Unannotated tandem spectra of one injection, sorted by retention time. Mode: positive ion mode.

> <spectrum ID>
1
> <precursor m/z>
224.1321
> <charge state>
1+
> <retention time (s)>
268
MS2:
58.0663 | 137
60.0818 | 91
79.0554 | 219
91.0556 | 161
93.0714 | 679
95.0507 | 43
105.0463 | 31
113.9655 | 40
119.0511 | 66
121.0666 | 217
155.9777 | 40
159.9713 | 28
165.0571 | 329
200.9748 | 29
224.1315 | 1000

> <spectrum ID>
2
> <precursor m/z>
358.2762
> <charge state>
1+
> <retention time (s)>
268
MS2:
69.0710 | 50
86.0977 | 1000
199.1837 | 244
227.1788 | 198
245.1898 | 64

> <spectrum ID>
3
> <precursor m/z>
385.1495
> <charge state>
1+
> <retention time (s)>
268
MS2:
96.0824 | 57
107.0507 | 40
120.0827 | 68
124.0777 | 239
138.0936 | 82
180.1047 | 1000
303.1750 | 337

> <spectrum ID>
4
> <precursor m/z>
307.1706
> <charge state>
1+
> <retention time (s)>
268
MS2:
79.0554 | 63
81.0711 | 60
96.0823 | 131
124.0778 | 722
126.0933 | 74
136.0779 | 634
138.0936 | 482
152.0733 | 98
164.0732 | 1000
166.0888 | 252
182.0840 | 351
184.0997 | 159
289.1579 | 46

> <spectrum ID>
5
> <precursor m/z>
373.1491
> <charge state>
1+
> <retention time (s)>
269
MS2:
55.0554 | 71
83.0868 | 128
108.0825 | 781
126.0933 | 89
150.0937 | 404
168.1045 | 1000
275.1796 | 119
293.1903 | 509

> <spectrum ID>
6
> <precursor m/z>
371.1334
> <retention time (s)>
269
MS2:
106.0668 | 95
148.0780 | 239
166.0889 | 1000
273.1635 | 50
291.1746 | 137

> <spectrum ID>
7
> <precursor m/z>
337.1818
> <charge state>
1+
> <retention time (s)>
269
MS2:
72.0819 | 53
86.0614 | 162
94.0665 | 145
96.0466 | 42
96.0825 | 98
97.0661 | 53
107.0506 | 61
114.0233 | 49
115.0774 | 54
124.0778 | 577
126.0934 | 50
136.0780 | 574
150.0943 | 51
164.0733 | 1000
166.0887 | 47
176.0722 | 46
182.0839 | 724
196.1000 | 166
204.9323 | 54
214.1111 | 237
219.1519 | 59
295.1690 | 99
319.1684 | 93
320.1519 | 64
337.1812 | 148

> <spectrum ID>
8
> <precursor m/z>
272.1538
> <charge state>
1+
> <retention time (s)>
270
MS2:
88.9595 | 58
109.0669 | 131
111.0458 | 1000
121.1032 | 97
123.1188 | 114
123.8486 | 52
139.1138 | 108
149.0989 | 74
167.1095 | 401
191.1096 | 65
209.1198 | 102
255.1267 | 365

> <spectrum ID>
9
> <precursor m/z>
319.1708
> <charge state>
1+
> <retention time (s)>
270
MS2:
106.0667 | 174
107.0744 | 49
124.0775 | 143
132.0829 | 58
134.0622 | 109
135.0704 | 44
136.0778 | 51
148.0780 | 1000
150.0938 | 78
166.0890 | 895
176.0744 | 72
194.0844 | 435
241.1003 | 49
273.1633 | 262
283.1120 | 94
291.1744 | 56
301.1598 | 249
314.6785 | 41
319.1691 | 158

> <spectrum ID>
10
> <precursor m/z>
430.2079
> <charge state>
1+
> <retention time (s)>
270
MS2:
86.0977 | 62
120.0828 | 45
124.0777 | 241
138.0932 | 76
180.1048 | 1000
303.1751 | 469

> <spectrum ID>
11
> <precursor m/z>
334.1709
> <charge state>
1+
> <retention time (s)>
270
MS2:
69.0708 | 43
79.0555 | 50
86.0974 | 45
93.0714 | 45
97.0663 | 68
105.0716 | 89
107.0508 | 619
109.0667 | 47
129.8491 | 43
133.0669 | 604
145.0673 | 318
161.0625 | 141
179.0733 | 54
187.0783 | 204
205.0893 | 163
239.1106 | 88
263.1104 | 132
281.1209 | 1000
281.1491 | 54
309.2135 | 57

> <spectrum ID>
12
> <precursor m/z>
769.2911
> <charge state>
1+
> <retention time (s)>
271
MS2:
124.0777 | 227
180.1048 | 1000
303.1751 | 645

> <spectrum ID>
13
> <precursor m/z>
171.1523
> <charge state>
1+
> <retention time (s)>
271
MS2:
55.0553 | 287
72.0456 | 1000
79.0554 | 67
83.0868 | 329
89.0723 | 834
93.0714 | 53
100.1138 | 70
111.0822 | 190
125.0984 | 82
130.9683 | 52
148.9793 | 110
171.1518 | 940

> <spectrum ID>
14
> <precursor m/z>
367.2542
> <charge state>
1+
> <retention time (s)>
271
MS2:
81.0711 | 155
91.0556 | 178
93.0715 | 195
95.0869 | 206
105.0716 | 168
107.0872 | 119
119.0878 | 270
131.0877 | 135
143.0879 | 146
145.1033 | 151
155.0876 | 186
157.1035 | 202
169.1040 | 223
171.1196 | 200
183.1196 | 161
185.1358 | 147
195.1201 | 129
211.1517 | 119
213.1305 | 213
213.1668 | 136
229.1616 | 281
237.1674 | 147
251.1830 | 131
277.1987 | 154
283.2094 | 164
295.2101 | 1000
313.2196 | 574
331.2311 | 589

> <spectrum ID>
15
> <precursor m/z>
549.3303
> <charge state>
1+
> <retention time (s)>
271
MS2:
55.0554 | 80
81.0711 | 107
93.0714 | 114
95.0870 | 117
105.0718 | 82
119.0873 | 75
126.0240 | 751
131.0877 | 95
143.0877 | 97
157.1032 | 191
171.1196 | 95
183.1194 | 136
197.1358 | 98
208.0674 | 110
209.1361 | 289
211.1517 | 156
223.1516 | 84
225.1667 | 116
227.1458 | 170
235.1509 | 123
253.1622 | 105
317.2314 | 262
335.2418 | 411
353.2520 | 93
460.2585 | 1000
478.2704 | 518
496.2812 | 337
514.2935 | 152

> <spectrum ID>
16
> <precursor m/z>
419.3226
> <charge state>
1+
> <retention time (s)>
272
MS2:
57.0710 | 481
71.0867 | 1000
85.1024 | 423
121.0304 | 42
127.1498 | 109
149.0257 | 790
167.0361 | 40
241.7412 | 41

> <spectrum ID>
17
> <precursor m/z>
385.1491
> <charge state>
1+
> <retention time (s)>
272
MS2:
120.0826 | 59
124.0777 | 257
138.0936 | 71
180.1047 | 1000
303.1749 | 379

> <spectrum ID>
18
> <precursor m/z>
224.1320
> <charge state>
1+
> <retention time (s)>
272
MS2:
58.0663 | 125
60.0818 | 93
77.0398 | 37
79.0555 | 237
91.0556 | 182
93.0714 | 724
95.0506 | 51
103.0558 | 34
105.0465 | 43
119.0512 | 86
121.0667 | 274
165.0572 | 410
200.9754 | 38
224.1316 | 1000

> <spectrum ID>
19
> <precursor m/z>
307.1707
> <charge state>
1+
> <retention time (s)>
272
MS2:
79.0555 | 49
81.0713 | 57
93.0713 | 52
95.0868 | 44
96.0823 | 71
124.0776 | 539
126.0935 | 43
136.0780 | 554
138.0935 | 438
152.0734 | 116
164.0731 | 1000
166.0896 | 130
170.0832 | 43
182.0838 | 312
184.1000 | 128
289.1588 | 49

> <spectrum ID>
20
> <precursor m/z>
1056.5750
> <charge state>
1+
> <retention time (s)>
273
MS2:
70.0663 | 1000
72.0819 | 244
84.0457 | 80
86.0978 | 223
102.0564 | 100
127.0886 | 243
155.0840 | 652
186.1265 | 84
187.0748 | 47
197.1314 | 41
243.1381 | 51
256.1327 | 70
284.1283 | 512
369.2184 | 81
397.2140 | 108
843.4600 | 122

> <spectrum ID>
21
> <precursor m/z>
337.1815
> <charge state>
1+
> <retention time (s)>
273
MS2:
96.0823 | 53
124.0778 | 248
136.0780 | 542
164.0732 | 1000
182.0841 | 756
196.0997 | 53
214.1112 | 102

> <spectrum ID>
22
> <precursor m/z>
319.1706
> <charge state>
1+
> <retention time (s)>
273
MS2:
81.0349 | 42
93.0713 | 44
106.0670 | 153
107.0505 | 43
124.0775 | 101
132.0826 | 60
134.0623 | 134
135.0699 | 64
148.0780 | 1000
149.0865 | 57
166.0892 | 871
176.0734 | 78
194.0844 | 511
255.1172 | 51
256.1020 | 55
273.1640 | 303
283.1134 | 43
291.1752 | 59
301.1265 | 57
301.1581 | 220
302.1072 | 100
319.1700 | 142

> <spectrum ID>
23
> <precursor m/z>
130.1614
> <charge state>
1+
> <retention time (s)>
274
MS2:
57.0711 | 56
74.0248 | 37
74.0975 | 59
87.0055 | 116
88.1135 | 599
130.1612 | 1000

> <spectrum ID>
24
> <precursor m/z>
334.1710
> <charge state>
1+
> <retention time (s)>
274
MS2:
97.0665 | 42
105.0715 | 71
107.0509 | 450
133.0670 | 625
145.0670 | 170
161.0624 | 144
179.0730 | 78
187.0784 | 168
205.0892 | 79
239.1108 | 55
263.1104 | 129
281.1214 | 1000

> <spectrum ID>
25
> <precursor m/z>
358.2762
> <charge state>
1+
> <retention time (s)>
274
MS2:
55.0554 | 40
83.0869 | 55
86.0978 | 1000
126.0933 | 97
199.1837 | 339
227.1790 | 190
245.1895 | 69

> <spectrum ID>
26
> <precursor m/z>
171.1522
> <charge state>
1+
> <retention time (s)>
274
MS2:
55.0553 | 296
72.0455 | 973
79.0553 | 54
83.0869 | 346
89.0723 | 872
89.9411 | 68
93.0713 | 56
97.1029 | 42
100.1135 | 68
107.0874 | 50
107.9518 | 62
111.0822 | 126
125.0978 | 49
148.9792 | 95
171.1518 | 1000

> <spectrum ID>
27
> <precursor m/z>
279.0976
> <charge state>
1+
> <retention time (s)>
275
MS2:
92.0509 | 84
105.0716 | 40
108.0462 | 82
124.0892 | 116
149.0257 | 857
156.0140 | 82
173.0538 | 77
201.0498 | 242
204.0464 | 102
219.0604 | 317
279.0971 | 1000

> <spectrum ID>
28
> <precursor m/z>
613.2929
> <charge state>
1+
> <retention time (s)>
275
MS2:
70.0664 | 138
86.0976 | 155
95.0641 | 64
95.0873 | 79
107.0872 | 133
110.0732 | 79
119.0877 | 97
123.1054 | 65
126.0239 | 597
145.1036 | 81
157.1031 | 101
159.1191 | 95
183.1199 | 75
199.1508 | 170
208.0669 | 84
209.1359 | 209
211.1507 | 78
213.1670 | 70
225.1672 | 89
227.1466 | 138
319.2468 | 169
337.2568 | 177
428.1620 | 78
462.2739 | 1000
480.2856 | 409
498.2958 | 311
516.3083 | 156
554.6050 | 81

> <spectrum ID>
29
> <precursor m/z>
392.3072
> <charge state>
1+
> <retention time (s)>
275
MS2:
69.0711 | 78
86.0978 | 1000
120.0827 | 361
199.1833 | 245
227.1789 | 154
233.1693 | 144
261.1642 | 69
279.1750 | 71
293.2157 | 71

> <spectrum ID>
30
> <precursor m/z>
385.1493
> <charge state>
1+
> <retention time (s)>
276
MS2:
120.0827 | 53
124.0777 | 248
138.0935 | 86
180.1047 | 1000
243.1526 | 80
260.0628 | 45
303.1750 | 496

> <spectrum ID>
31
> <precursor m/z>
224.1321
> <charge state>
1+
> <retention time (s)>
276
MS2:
58.0663 | 125
60.0820 | 83
71.0503 | 135
73.0659 | 123
79.0555 | 227
91.0557 | 184
93.0714 | 656
95.0507 | 60
99.0457 | 43
113.9656 | 35
119.0511 | 79
121.0668 | 227
126.0239 | 164
131.1084 | 27
155.9772 | 39
162.0937 | 48
165.0573 | 362
206.0518 | 35
224.1315 | 1000

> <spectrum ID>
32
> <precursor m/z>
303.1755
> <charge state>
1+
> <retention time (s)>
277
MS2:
96.0823 | 41
120.0827 | 100
121.0905 | 59
124.0778 | 291
138.0938 | 95
180.1048 | 1000
243.1528 | 69
303.1747 | 157

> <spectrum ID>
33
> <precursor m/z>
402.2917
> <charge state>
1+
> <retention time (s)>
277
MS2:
81.0711 | 209
83.0504 | 178
93.0713 | 175
95.0871 | 208
105.0718 | 249
119.0876 | 151
131.0872 | 252
143.0878 | 173
145.1034 | 183
147.1197 | 154
157.1037 | 193
159.1192 | 222
169.1041 | 148
171.1192 | 207
173.1353 | 233
187.1515 | 172
211.1523 | 158
213.1669 | 153
253.1991 | 744
271.2096 | 568
277.1995 | 248
289.2209 | 736
295.2096 | 440
307.2307 | 326
313.2209 | 970
331.2321 | 1000
349.2419 | 389
367.2537 | 235

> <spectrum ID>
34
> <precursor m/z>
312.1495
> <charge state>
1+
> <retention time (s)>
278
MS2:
67.0554 | 43
81.0712 | 73
93.0714 | 46
96.0824 | 170
110.0619 | 119
124.0777 | 1000
126.0934 | 49
138.0934 | 267
166.0886 | 200
206.1211 | 76
234.1157 | 80
248.1311 | 46
276.1263 | 96
294.1385 | 232
312.1488 | 342

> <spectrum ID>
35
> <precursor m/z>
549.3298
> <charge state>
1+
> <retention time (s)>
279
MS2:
67.0554 | 81
81.0713 | 82
95.0870 | 159
105.0714 | 135
107.0873 | 123
108.0130 | 87
126.0240 | 1000
133.1031 | 120
143.0880 | 85
145.1030 | 116
157.1040 | 111
159.1194 | 137
161.1351 | 96
183.1201 | 112
185.1354 | 86
196.0306 | 91
197.1359 | 89
208.0667 | 130
209.1362 | 85
211.1516 | 128
225.1669 | 94
317.2308 | 104
335.2426 | 321
353.2527 | 106
460.2585 | 250
478.2696 | 673
496.2806 | 942
514.2913 | 135

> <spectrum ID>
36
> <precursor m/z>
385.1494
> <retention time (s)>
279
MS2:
120.0828 | 51
121.0904 | 41
124.0777 | 254
138.0936 | 71
180.1048 | 1000
303.1751 | 417

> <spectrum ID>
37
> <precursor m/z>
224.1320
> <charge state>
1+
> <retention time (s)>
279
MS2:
58.0663 | 144
59.0502 | 30
60.0820 | 101
71.0502 | 49
73.0660 | 91
77.0397 | 33
79.0555 | 247
91.0557 | 167
93.0714 | 708
95.0506 | 40
103.0557 | 32
105.0459 | 34
113.9653 | 34
119.0512 | 89
121.0668 | 197
126.0240 | 83
165.0573 | 370
224.1316 | 1000

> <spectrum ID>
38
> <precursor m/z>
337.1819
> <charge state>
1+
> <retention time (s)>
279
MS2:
55.0554 | 41
83.0868 | 45
96.0822 | 67
124.0777 | 232
126.0931 | 43
136.0779 | 545
164.0732 | 1000
182.0842 | 901

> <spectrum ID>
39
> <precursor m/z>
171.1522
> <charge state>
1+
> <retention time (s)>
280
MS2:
55.0554 | 250
72.0455 | 1000
79.0556 | 60
83.0867 | 314
89.0723 | 861
89.9414 | 68
93.0718 | 67
100.1138 | 78
111.0821 | 81
125.0986 | 56
148.9796 | 53
171.1518 | 964

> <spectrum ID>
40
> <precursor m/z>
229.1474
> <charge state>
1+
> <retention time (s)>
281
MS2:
55.0189 | 70
55.0553 | 59
67.0553 | 188
69.0710 | 76
79.0556 | 84
81.0712 | 421
83.0503 | 56
83.0868 | 42
91.0557 | 200
93.0713 | 99
95.0506 | 42
95.0871 | 78
97.0666 | 126
105.0716 | 280
107.0871 | 78
109.0666 | 97
119.0875 | 219
121.1032 | 154
123.1188 | 219
129.0718 | 58
131.0875 | 50
147.1192 | 769
157.1037 | 179
165.1298 | 315
175.1147 | 186
193.1248 | 88
211.1361 | 43
229.1470 | 1000

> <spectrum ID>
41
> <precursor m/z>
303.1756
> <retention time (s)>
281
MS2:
96.0823 | 56
120.0828 | 80
124.0777 | 294
137.0620 | 49
138.0937 | 108
180.1047 | 1000
257.1324 | 51
303.1723 | 80

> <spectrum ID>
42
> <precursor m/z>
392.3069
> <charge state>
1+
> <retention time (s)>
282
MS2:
69.0710 | 81
81.0711 | 78
86.0978 | 1000
99.0822 | 57
120.0828 | 648
199.1837 | 133
227.1778 | 143
233.1679 | 248
261.1638 | 107
275.2045 | 79
279.1747 | 70
293.2161 | 183
342.1042 | 46

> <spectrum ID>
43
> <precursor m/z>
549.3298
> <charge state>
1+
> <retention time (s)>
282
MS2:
81.0713 | 117
93.0714 | 119
95.0869 | 160
105.0715 | 92
107.0873 | 99
108.0134 | 110
119.0875 | 96
121.1027 | 67
126.0240 | 1000
131.0877 | 106
133.1034 | 80
143.0878 | 73
145.1034 | 108
147.1194 | 97
159.1194 | 170
161.1351 | 117
171.1196 | 65
197.1358 | 96
208.0664 | 120
211.1526 | 119
253.1988 | 62
335.2432 | 245
353.2532 | 106
460.2589 | 166
478.2696 | 532
496.2808 | 764
514.2910 | 173
532.3045 | 62

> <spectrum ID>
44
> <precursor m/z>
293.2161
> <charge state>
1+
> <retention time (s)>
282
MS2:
53.0397 | 146
55.0554 | 152
67.0553 | 361
69.0710 | 262
79.0555 | 227
81.0346 | 299
81.0712 | 527
83.0868 | 142
86.0978 | 204
91.0557 | 244
93.0713 | 247
95.0506 | 132
95.0871 | 255
105.0715 | 176
107.0510 | 113
107.0871 | 226
109.0667 | 127
119.0874 | 152
120.0827 | 817
123.0829 | 88
131.0877 | 100
133.1031 | 143
135.1188 | 135
145.1035 | 89
146.1197 | 201
147.1187 | 89
275.2053 | 378
293.2160 | 1000

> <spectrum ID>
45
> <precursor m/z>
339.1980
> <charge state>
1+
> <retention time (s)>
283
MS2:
55.0554 | 44
83.0869 | 54
124.0778 | 71
136.0779 | 535
164.0732 | 1000
182.0840 | 751

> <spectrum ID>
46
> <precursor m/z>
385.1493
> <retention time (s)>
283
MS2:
120.0828 | 56
124.0777 | 282
136.0780 | 81
138.0934 | 77
164.0728 | 106
180.1048 | 1000
182.0841 | 141
303.1750 | 369

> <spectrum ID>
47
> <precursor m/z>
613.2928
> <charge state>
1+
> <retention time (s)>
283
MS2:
70.0663 | 233
86.0979 | 112
93.0714 | 92
95.0870 | 97
105.0716 | 112
107.0870 | 100
119.0877 | 141
126.0238 | 688
131.0881 | 91
133.1033 | 142
145.1040 | 106
147.1185 | 111
157.1034 | 124
159.1194 | 140
171.1192 | 91
185.1353 | 95
199.1511 | 159
208.0673 | 140
209.1358 | 217
213.1680 | 114
227.1468 | 169
316.1915 | 140
319.2480 | 247
337.2591 | 379
462.2742 | 1000
480.2864 | 754
498.2980 | 427
593.0395 | 97

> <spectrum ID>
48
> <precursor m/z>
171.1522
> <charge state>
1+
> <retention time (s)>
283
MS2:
55.0554 | 271
69.0709 | 43
72.0456 | 1000
79.0553 | 45
83.0869 | 259
89.0723 | 869
89.9412 | 54
93.0714 | 51
111.0818 | 69
130.9680 | 59
148.9796 | 88
171.1519 | 967

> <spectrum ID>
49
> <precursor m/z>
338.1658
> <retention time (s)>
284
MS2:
79.0552 | 42
96.0825 | 175
110.0617 | 139
124.0777 | 1000
125.0855 | 376
140.1091 | 66
164.0732 | 69
164.1098 | 49
166.0889 | 99
192.1041 | 43
210.1155 | 367
338.1645 | 553

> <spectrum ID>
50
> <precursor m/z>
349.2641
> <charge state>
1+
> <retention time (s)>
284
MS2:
55.0553 | 256
67.0555 | 369
69.0709 | 261
71.0502 | 99
79.0555 | 334
81.0711 | 715
83.0867 | 271
85.0661 | 144
91.0556 | 216
93.0713 | 556
95.0872 | 278
97.0661 | 132
105.0716 | 166
107.0873 | 268
109.1029 | 187
111.0820 | 112
119.0874 | 99
121.1032 | 254
131.0877 | 119
133.1031 | 195
135.1191 | 305
147.1190 | 142
149.1349 | 159
159.1194 | 105
171.1192 | 104
259.2106 | 111
277.2203 | 1000
295.2330 | 449

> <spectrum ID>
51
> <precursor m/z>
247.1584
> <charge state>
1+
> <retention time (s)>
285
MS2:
55.0553 | 47
67.0554 | 160
69.0709 | 99
79.0554 | 53
81.0712 | 267
91.0557 | 172
93.0713 | 76
95.0508 | 46
95.0870 | 53
97.0664 | 66
105.0716 | 191
107.0872 | 93
109.0664 | 92
119.0876 | 197
121.1032 | 97
123.1186 | 113
133.1034 | 52
147.1192 | 554
157.1039 | 143
165.1301 | 292
175.1145 | 135
193.1251 | 155
211.1366 | 75
229.1469 | 1000

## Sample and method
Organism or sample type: Mus musculus
Instrument: Q Exactive
Dataset: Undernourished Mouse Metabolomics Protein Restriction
